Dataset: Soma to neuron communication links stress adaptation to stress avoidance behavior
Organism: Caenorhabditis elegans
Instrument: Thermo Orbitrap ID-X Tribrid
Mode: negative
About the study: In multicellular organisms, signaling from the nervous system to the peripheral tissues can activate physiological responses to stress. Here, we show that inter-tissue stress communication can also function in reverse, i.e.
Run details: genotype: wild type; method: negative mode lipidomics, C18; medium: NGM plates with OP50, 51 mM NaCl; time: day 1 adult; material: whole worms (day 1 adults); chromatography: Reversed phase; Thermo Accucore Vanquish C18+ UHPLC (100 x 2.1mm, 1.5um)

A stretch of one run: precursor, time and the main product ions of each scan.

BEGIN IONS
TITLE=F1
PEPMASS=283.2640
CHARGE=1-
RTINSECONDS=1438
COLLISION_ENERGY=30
283.3462 1
283.3293 1
283.2641 100
283.1830 1
END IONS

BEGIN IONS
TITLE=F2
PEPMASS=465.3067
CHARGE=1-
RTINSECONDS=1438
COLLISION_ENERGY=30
405.2877 37
275.9451 13
203.5524 11
146.6172 11
126.6786 12
80.8586 12
63.5913 12
59.0137 100
56.2937 12
54.3956 12
END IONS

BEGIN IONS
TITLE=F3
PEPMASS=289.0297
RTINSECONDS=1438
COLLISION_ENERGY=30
228.9749 13
204.9753 11
61.9884 5
60.0173 9
59.0138 100
END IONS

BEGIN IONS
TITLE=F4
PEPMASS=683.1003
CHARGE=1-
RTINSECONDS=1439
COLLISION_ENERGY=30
282.7806 95
261.0545 97
163.9108 100
76.9915 91
END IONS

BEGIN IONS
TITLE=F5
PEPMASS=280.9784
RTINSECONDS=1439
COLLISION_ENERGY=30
247.0172 21
198.9261 19
116.9722 100
END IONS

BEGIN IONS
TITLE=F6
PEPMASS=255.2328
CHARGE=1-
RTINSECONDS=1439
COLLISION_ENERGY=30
255.2328 100
58.9948 1
END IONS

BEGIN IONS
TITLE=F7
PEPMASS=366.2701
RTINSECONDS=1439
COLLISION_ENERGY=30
366.2732 16
347.9956 12
284.2694 53
203.0325 44
186.9706 13
121.0297 100
119.9468 68
END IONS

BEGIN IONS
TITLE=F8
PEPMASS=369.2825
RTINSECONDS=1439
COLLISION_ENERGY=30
369.2837 100
287.9930 50
230.7721 37
153.9416 32
141.0169 73
99.0088 58
61.9881 58
59.0139 97
END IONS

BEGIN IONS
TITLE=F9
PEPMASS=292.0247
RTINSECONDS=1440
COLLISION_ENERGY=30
248.2030 61
203.1869 20
193.1584 23
109.0468 21
61.9882 100
59.9170 22
59.0139 73
END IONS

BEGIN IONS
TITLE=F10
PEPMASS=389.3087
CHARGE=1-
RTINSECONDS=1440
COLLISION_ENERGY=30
143.9912 5
59.0139 100
END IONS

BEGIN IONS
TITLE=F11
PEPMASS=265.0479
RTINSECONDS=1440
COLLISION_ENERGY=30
252.8936 11
121.0291 100
81.9010 11
81.8850 10
END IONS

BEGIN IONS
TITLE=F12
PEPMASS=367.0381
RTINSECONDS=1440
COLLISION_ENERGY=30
308.9748 9
284.2684 16
203.0325 43
141.0169 20
121.0294 100
94.1029 8
76.1038 8
59.0139 13
END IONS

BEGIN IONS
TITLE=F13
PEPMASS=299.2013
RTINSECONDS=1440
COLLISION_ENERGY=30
299.2020 100
217.0035 46
103.0211 19
59.0139 44
END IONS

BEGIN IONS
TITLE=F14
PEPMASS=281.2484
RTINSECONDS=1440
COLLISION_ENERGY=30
281.2486 100
116.9723 6
END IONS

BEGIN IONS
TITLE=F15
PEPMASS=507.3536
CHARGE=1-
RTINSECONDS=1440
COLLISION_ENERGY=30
178.9885 19
146.9653 19
116.8984 21
61.9882 26
59.0138 100
END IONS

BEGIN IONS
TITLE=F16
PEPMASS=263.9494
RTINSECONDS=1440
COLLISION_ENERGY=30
193.0990 92
181.2561 95
123.5708 100
101.7957 88
END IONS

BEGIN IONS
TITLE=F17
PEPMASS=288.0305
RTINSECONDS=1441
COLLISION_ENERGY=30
228.9807 4
227.9731 16
203.9731 15
59.0139 100
END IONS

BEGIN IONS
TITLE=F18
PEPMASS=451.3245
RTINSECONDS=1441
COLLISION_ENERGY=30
206.0074 13
146.9668 10
141.0188 9
121.0292 100
83.8871 7
61.9883 11
END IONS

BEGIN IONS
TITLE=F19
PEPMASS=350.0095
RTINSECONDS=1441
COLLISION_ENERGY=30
283.2869 28
121.0297 100
59.0139 65
57.9923 23
END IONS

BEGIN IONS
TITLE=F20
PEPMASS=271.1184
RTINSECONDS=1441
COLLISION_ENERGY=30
211.8463 100
153.4171 79
153.3996 73
60.3956 75
58.6116 80
END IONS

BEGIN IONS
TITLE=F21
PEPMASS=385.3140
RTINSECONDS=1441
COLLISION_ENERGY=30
205.9771 100
101.2228 74
54.5362 87
END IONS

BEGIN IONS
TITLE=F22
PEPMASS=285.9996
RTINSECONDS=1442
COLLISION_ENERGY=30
225.9792 17
108.0707 10
61.9883 13
59.0138 100
END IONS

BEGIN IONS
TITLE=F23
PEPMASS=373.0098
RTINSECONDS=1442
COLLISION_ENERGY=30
309.2879 17
296.1753 18
232.2454 17
143.9912 28
127.0012 51
61.9883 100
53.0407 19
END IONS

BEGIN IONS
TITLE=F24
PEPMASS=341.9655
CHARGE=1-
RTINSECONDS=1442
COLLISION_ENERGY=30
119.9471 11
112.9855 100
68.9956 13
61.9883 12
59.0138 17
END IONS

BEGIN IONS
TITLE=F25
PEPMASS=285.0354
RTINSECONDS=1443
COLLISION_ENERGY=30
203.0324 31
141.0168 7
121.0293 100
59.0138 18
END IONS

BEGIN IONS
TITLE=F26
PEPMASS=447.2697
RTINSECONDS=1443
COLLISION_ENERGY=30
441.2408 25
405.2910 22
392.2307 28
365.2689 50
285.2880 21
283.2652 100
185.9046 28
141.0171 57
119.9475 37
61.9880 24
59.0140 33
END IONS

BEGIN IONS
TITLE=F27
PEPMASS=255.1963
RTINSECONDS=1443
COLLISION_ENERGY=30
255.2327 100
255.2037 3
END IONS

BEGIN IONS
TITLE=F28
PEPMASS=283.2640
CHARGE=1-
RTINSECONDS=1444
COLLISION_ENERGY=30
283.3466 1
283.2642 100
END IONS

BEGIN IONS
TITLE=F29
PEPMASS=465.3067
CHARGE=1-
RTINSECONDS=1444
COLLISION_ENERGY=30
405.2880 25
136.1229 14
59.0138 100
54.9768 15
END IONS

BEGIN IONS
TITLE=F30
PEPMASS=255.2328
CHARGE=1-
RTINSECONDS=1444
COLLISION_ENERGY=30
255.2328 100
255.2040 3
END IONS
